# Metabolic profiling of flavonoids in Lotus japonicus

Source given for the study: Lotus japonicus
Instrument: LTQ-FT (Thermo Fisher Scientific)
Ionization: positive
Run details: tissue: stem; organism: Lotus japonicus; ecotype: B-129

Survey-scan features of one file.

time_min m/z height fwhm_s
14.85 383.1393 5.4e3 18
14.85 379.8901 5.4e3 75
14.91 383.1451 2.3e4 26
14.91 376.0337 1.4e4 51
14.91 322.0969 9.9e3 14
14.97 266.2325 3.5e4 38
14.97 570.3139 4.9e3 61
14.97 284.0992 3.9e3 22
15.03 284.1604 2.3e4 26
15.03 320.5956 2.0e4 18
15.03 679.1393 1.6e4 22
15.03 224.1856 6.6e3 65
15.03 280.9196 5.6e3 156
15.03 367.5635 4.2e3 38
15.09 271.1879 2.2e4 31
15.09 367.2380 4.3e3 53
15.15 287.1620 8.0e3 97
15.22 284.1606 1.8e4 16
15.22 305.1424 5.7e3 62
15.22 376.0282 3.2e3 19
15.29 811.3960 7.6e3 63
15.29 382.1347 7.0e3 35
15.29 1146.7098 6.0e3 44
15.29 405.7098 4.2e3 63
15.36 295.1502 7.4e3 36
15.36 250.2090 7.4e3 24
15.36 1110.6657 6.9e3 38
15.36 1126.6433 3.7e3 20
15.42 803.2434 1.1e4 28
15.42 300.1054 7.9e3 28
15.42 367.2347 5.6e3 316
15.42 203.0949 3.2e3 53
15.49 551.8550 1.1e4 294
15.49 281.1700 4.3e3 106
15.55 1119.6833 7.5e3 39
15.62 405.2517 1.8e4 24
15.69 336.3109 1.2e4 16
15.69 374.5650 8.6e3 24
15.75 1188.8022 1.2e4 16
15.75 203.0942 3.3e3 49
15.75 559.8720 3.3e3 40
15.82 250.2094 8.9e3 28
15.82 322.2957 3.3e3 28
15.89 266.2326 3.2e4 40
15.89 207.1591 7.5e3 67
15.89 305.1423 5.9e3 103
15.89 1125.6089 4.4e3 40
15.95 224.1858 5.9e3 24
15.95 559.3546 3.9e3 37
16.02 562.8359 8.4e3 135
16.02 367.2296 4.8e3 171
16.09 378.0304 1.2e4 24
16.09 559.8637 7.7e3 35
16.09 818.4131 6.6e3 33
16.09 1126.6436 4.8e3 43
16.15 270.0946 1.2e4 21
16.15 569.8182 7.0e3 25
16.15 1101.6262 5.2e3 139
16.15 405.7086 4.2e3 63
16.15 281.1720 3.4e3 75
16.22 266.2326 3.6e4 35
16.22 265.1395 1.2e4 15
16.22 1120.6847 3.7e3 64
16.30 374.5649 1.0e4 75
16.30 374.8915 7.5e3 103
16.30 224.1855 6.4e3 16
16.36 559.8635 7.1e3 103
16.36 551.3432 5.9e3 48
16.36 1143.6559 5.0e3 19
16.36 379.8902 3.2e3 23
16.41 405.2083 1.2e4 101
16.41 367.5683 3.6e3 39
16.41 270.1377 2.9e3 35
16.49 821.9077 9.8e3 88
16.53 294.2639 2.6e4 105
16.53 569.8340 7.9e3 88
16.53 570.3139 4.9e3 67
16.53 379.8817 4.1e3 31
16.60 336.3073 1.4e4 28
16.67 773.2141 1.6e4 36
16.67 594.4018 9.0e3 15
16.73 235.1805 1.8e4 154
16.73 380.0275 5.2e3 143
16.80 360.1766 3.5e4 20
16.87 378.0305 1.3e4 32
16.87 367.2383 4.3e3 28
16.94 376.0334 1.5e4 39
16.94 224.1855 7.9e3 32
16.94 379.8854 5.4e3 75
16.94 1125.6073 3.5e3 28
17.00 374.1084 2.6e4 20
17.00 559.3539 4.5e3 24
17.07 364.1241 1.9e4 20
17.07 613.3215 6.2e3 84
17.07 609.2588 5.2e3 56
17.14 552.3550 8.3e3 80
17.14 224.1856 7.8e3 24
17.20 405.4603 8.2e3 36
17.20 540.9470 7.5e3 194
17.20 207.1591 6.8e3 51
17.20 1141.6145 6.6e3 36
17.20 294.2603 5.4e3 48
17.20 379.8894 3.5e3 20
17.34 304.6416 1.4e4 49
17.34 551.8456 5.6e3 111
17.41 551.3368 3.7e3 41
17.47 405.2080 1.4e4 120
17.54 266.2326 3.7e4 92
17.54 271.1879 3.1e4 96
17.54 235.1805 1.8e4 32
17.68 325.0893 1.6e4 16
17.68 280.9190 5.8e3 171
17.68 381.0358 3.8e3 29
17.74 320.1340 1.7e4 16
17.74 559.3688 5.1e3 28
17.81 284.1105 1.4e4 17
17.81 526.1766 4.8e3 24
17.88 224.1856 7.4e3 64
17.88 374.5683 4.2e3 41
17.96 287.1619 7.3e3 62
17.96 570.3149 6.0e3 64
17.96 818.4137 5.7e3 40
18.01 374.5573 1.4e4 99
18.01 811.3967 7.7e3 72
18.01 374.8996 7.5e3 40
18.01 1123.5419 3.4e3 58
18.08 304.6409 1.6e4 213
18.08 282.0948 1.2e4 15
18.08 267.2359 5.8e3 207
18.08 1146.7084 5.6e3 91
18.08 252.2169 4.8e3 36
18.14 821.4067 9.4e3 72
18.14 551.3439 8.8e3 32
18.14 818.9154 7.3e3 44
18.14 1141.6146 7.0e3 80
18.14 281.1730 3.2e3 59
18.21 414.2854 1.4e4 12
18.21 569.8190 8.4e3 121
18.21 559.8645 6.6e3 138
18.21 281.1705 6.4e3 77
18.21 379.8825 5.3e3 48
18.21 374.5490 2.9e3 32
18.27 271.1880 2.8e4 56
18.27 1143.6616 4.7e3 16
18.40 266.2326 3.5e4 74
18.40 559.3544 5.0e3 55
18.40 375.2259 3.7e3 19
18.47 460.1220 3.1e4 23
18.47 1109.6638 1.1e4 63
18.47 280.9222 5.6e3 99
18.47 323.0875 4.7e3 31
18.54 570.3292 1.2e4 70
18.54 279.1551 1.1e4 15
18.54 1127.6926 1.0e4 70
18.54 444.1444 7.6e3 52
18.60 284.1105 1.4e4 30
18.60 559.3624 9.6e3 265
18.60 1123.7412 7.4e3 135
18.60 381.0357 6.6e3 52
18.66 374.8994 8.5e3 22
18.72 1126.6438 8.0e3 146
18.72 671.1593 7.7e3 22
18.78 1119.6839 1.0e4 210
18.78 562.8363 9.7e3 59
18.78 280.9195 7.8e3 96
18.78 1125.6117 7.2e3 22
18.78 1110.6664 6.6e3 94
18.78 207.1591 6.6e3 52
18.78 551.3359 5.5e3 29
18.78 203.0944 4.2e3 81
18.78 1101.6301 4.0e3 14
18.84 530.2036 3.1e4 22
18.84 519.2189 2.6e4 25
18.84 536.2454 1.9e4 25
18.84 610.2717 1.4e4 37
18.84 374.5613 1.3e4 232
18.84 1121.7335 1.1e4 56
18.84 563.1834 9.0e3 25
18.84 609.2578 7.6e3 41
18.84 279.0861 7.6e3 40
18.84 270.5986 5.5e3 18
18.90 667.7456 3.7e4 18
18.90 546.1785 3.2e4 25
18.90 374.5652 1.4e4 121
18.90 269.0964 1.3e4 18
18.90 400.6506 1.3e4 14
18.90 277.1348 9.3e3 40
18.90 300.0670 8.1e3 22
18.90 270.5992 7.7e3 61
18.90 269.0948 6.5e3 18
18.96 304.6408 2.5e4 92
18.96 540.6126 1.5e4 25
19.02 1118.6813 1.4e4 392
19.02 367.2298 7.5e3 33
19.02 294.2608 4.0e3 44
19.08 378.0304 1.6e4 68
19.08 821.9084 9.4e3 15
19.08 281.1701 5.1e3 22
19.08 375.2344 4.3e3 29
19.14 271.1881 2.3e4 22
19.26 559.3629 8.8e3 18
19.32 354.0509 7.3e3 29
19.32 561.8586 4.7e3 135
19.38 299.0719 1.8e4 14
19.38 300.0664 1.4e4 14
19.44 502.2512 2.4e4 18
19.44 538.1749 1.3e4 25
19.44 572.1301 1.3e4 32
19.44 282.0857 1.1e4 39
19.44 405.4546 8.3e3 47
19.50 563.1833 3.6e4 29
19.50 543.1772 2.6e4 36
19.50 270.6002 2.1e4 21
19.50 540.1890 2.0e4 21
19.50 545.6744 1.9e4 25
19.50 546.1676 1.6e4 25
19.50 374.8913 1.5e4 112
19.50 269.3444 1.3e4 18
19.50 305.1417 1.2e4 28
19.50 280.9193 9.6e3 58
19.50 204.3191 8.9e3 32
19.56 269.0942 3.3e4 25
19.56 519.2098 3.3e4 21
19.56 269.3466 2.6e4 21
19.56 531.1973 2.5e4 25
19.56 270.6010 2.1e4 29
19.56 305.1706 1.6e4 18
19.56 416.6197 1.6e4 25
19.56 259.6090 1.3e4 25
19.62 557.1748 2.8e4 21
19.62 405.2082 1.6e4 79
19.62 277.1433 8.8e3 28
19.68 269.3479 2.8e4 29
19.68 612.8194 2.1e4 32
19.68 405.4592 1.6e4 50
19.68 530.1931 1.0e4 29
19.74 603.1710 1.8e4 39
19.74 374.8954 1.1e4 79
19.80 304.6410 2.1e4 138
19.80 271.1879 2.1e4 22
19.80 562.8434 2.1e4 203
19.86 235.1802 1.4e4 25
19.86 1123.7402 9.1e3 22
19.92 546.2775 1.4e4 15
19.92 559.8637 8.7e3 34
19.92 207.1591 8.3e3 39
19.92 381.0356 6.9e3 120
19.92 563.3431 5.7e3 70
19.98 266.2326 3.8e4 38
19.98 492.1845 1.1e4 23
20.04 439.1925 1.3e4 12
20.04 1124.6103 1.1e4 250
20.04 609.2584 4.2e3 116
20.11 441.2083 2.0e4 15
20.17 562.3599 4.0e3 43
20.17 203.0930 3.5e3 78
20.24 294.2638 2.1e4 35
20.24 1124.7410 6.0e3 74
20.24 375.2307 3.8e3 105
20.30 224.1856 9.1e3 51
20.30 267.2356 5.0e3 63
20.30 379.8902 4.3e3 28
20.37 355.1002 3.1e4 20
20.37 235.1804 2.1e4 67
20.37 371.0740 1.8e4 20
20.37 551.8547 1.4e4 51
20.37 1125.6103 5.2e3 94
20.37 1102.6263 3.0e3 35
20.50 375.2351 3.5e3 59
20.57 260.1128 3.4e4 63
20.57 282.0949 1.5e4 40
20.57 367.2350 5.9e3 43
20.64 376.0334 1.7e4 74
20.64 821.4061 1.1e4 82
20.64 1120.6891 3.8e3 32
20.70 287.1620 1.2e4 55
20.70 1139.5766 3.8e3 55
20.77 294.2640 2.3e4 63
20.77 380.0273 6.5e3 101
20.83 374.8959 9.5e3 77
20.90 405.7050 3.8e3 35
20.90 611.3054 3.0e3 27
20.96 261.1163 5.4e3 58
20.96 1101.6280 4.6e3 82
20.96 305.1442 4.1e3 51
21.03 374.8990 8.2e3 78
21.09 569.8316 1.2e4 31
21.09 378.0294 1.2e4 19
21.09 379.8868 5.0e3 129
21.09 281.1728 4.1e3 47
21.16 439.1924 2.5e4 19
21.16 444.1478 1.8e4 15
21.16 612.8197 1.6e4 39
21.16 1124.6100 9.3e3 39
21.16 277.1365 4.9e3 46
21.23 563.3450 5.2e3 31
21.23 252.2164 4.3e3 35
21.23 224.7347 4.0e3 19
21.29 1123.7392 9.6e3 31
21.29 379.8904 4.4e3 35
21.35 377.0415 1.8e4 106
21.35 540.6128 1.5e4 42
21.35 250.2095 1.1e4 58
21.35 1123.7808 4.7e3 66
21.35 379.8814 4.6e3 101
21.35 562.3651 4.0e3 15
21.35 367.2364 3.8e3 66
21.41 235.1805 2.4e4 31
21.48 287.1619 9.7e3 46
21.48 818.4129 7.9e3 23
21.48 252.2168 5.5e3 35
21.48 1139.7161 3.8e3 46
21.48 559.3452 3.3e3 27
21.54 260.1128 2.6e4 35
21.61 570.3264 1.8e4 393
21.67 1119.6834 9.6e3 166
21.67 569.8186 9.3e3 77
21.67 559.3683 7.3e3 50
21.67 267.2361 6.4e3 62
21.74 540.9469 1.4e4 19
21.74 551.3369 4.1e3 61
21.80 405.2082 1.3e4 143
21.80 282.0949 9.3e3 58
21.86 1103.6619 9.4e3 215
21.86 207.1592 8.7e3 101
21.86 224.1857 8.0e3 89
21.86 270.1395 3.1e3 66
21.99 374.9021 4.1e3 23
22.06 328.2483 3.6e4 23
22.06 749.1933 1.7e4 15
22.06 570.3335 8.8e3 80
22.12 1222.7351 2.0e4 19
22.12 611.3938 1.8e4 15
22.12 500.1765 1.6e4 16
22.12 1143.6614 7.1e3 58
22.12 611.8846 6.2e3 15
22.19 505.1318 1.1e4 23
22.19 280.9168 4.4e3 19
22.25 377.0414 1.7e4 37
22.32 271.1881 2.6e4 16
22.32 235.1806 1.8e4 63
22.38 378.0306 1.7e4 59
22.45 607.2028 1.8e4 28
22.45 1127.6922 1.6e4 76
22.45 559.3623 1.3e4 33
22.45 405.4591 1.3e4 320
22.45 250.2094 1.0e4 87
22.45 609.3002 5.5e3 51
22.51 279.1521 3.1e4 13
22.51 1123.6055 1.8e4 310
22.51 573.2503 1.4e4 17
22.51 550.8417 1.2e4 35
22.51 609.2586 7.5e3 48
22.51 305.1398 7.4e3 35
22.51 281.1700 4.6e3 172
22.55 300.0814 2.9e4 20
22.55 374.5575 1.9e4 624
22.55 271.1102 1.9e4 20
22.55 534.2251 1.7e4 20
22.55 1123.7412 1.1e4 29
22.55 280.9225 5.8e3 134
22.55 1123.5352 5.2e3 54
22.61 271.1121 3.7e4 20
22.61 424.1819 2.6e4 17
22.61 411.6574 2.5e4 17
22.61 271.3628 1.9e4 17
22.61 550.1997 1.8e4 17
22.61 468.1463 1.3e4 24
22.61 275.1050 1.1e4 13
22.61 280.9194 9.1e3 187
22.61 203.0952 8.3e3 43
22.61 281.1710 6.6e3 57
22.61 203.0936 5.9e3 55
22.61 1125.6098 5.1e3 122
22.66 567.2146 2.3e4 20
22.66 523.2410 2.3e4 13
22.66 260.1127 2.0e4 46
22.66 528.1896 1.8e4 24
22.66 494.1456 1.7e4 20
22.66 261.6254 1.4e4 17
22.66 540.2772 1.3e4 20
22.66 374.8965 1.3e4 291
22.66 374.8967 1.2e4 179
22.66 391.2843 9.9e3 48
22.66 563.3465 8.7e3 39
22.66 367.2299 8.2e3 99
22.72 304.6409 3.8e4 43
22.72 644.2172 3.2e4 15
22.72 304.6383 1.6e4 84
22.72 374.8997 1.3e4 127
22.72 1121.7334 1.1e4 61
22.72 203.0954 8.6e3 22
22.72 561.8586 6.6e3 111
22.78 461.1553 3.4e4 15
22.78 383.0903 2.7e4 15
22.78 446.1637 2.7e4 22
22.78 810.8953 1.8e4 834
22.78 609.2593 9.5e3 40
22.85 569.8184 7.1e3 28
22.91 294.2637 2.1e4 21
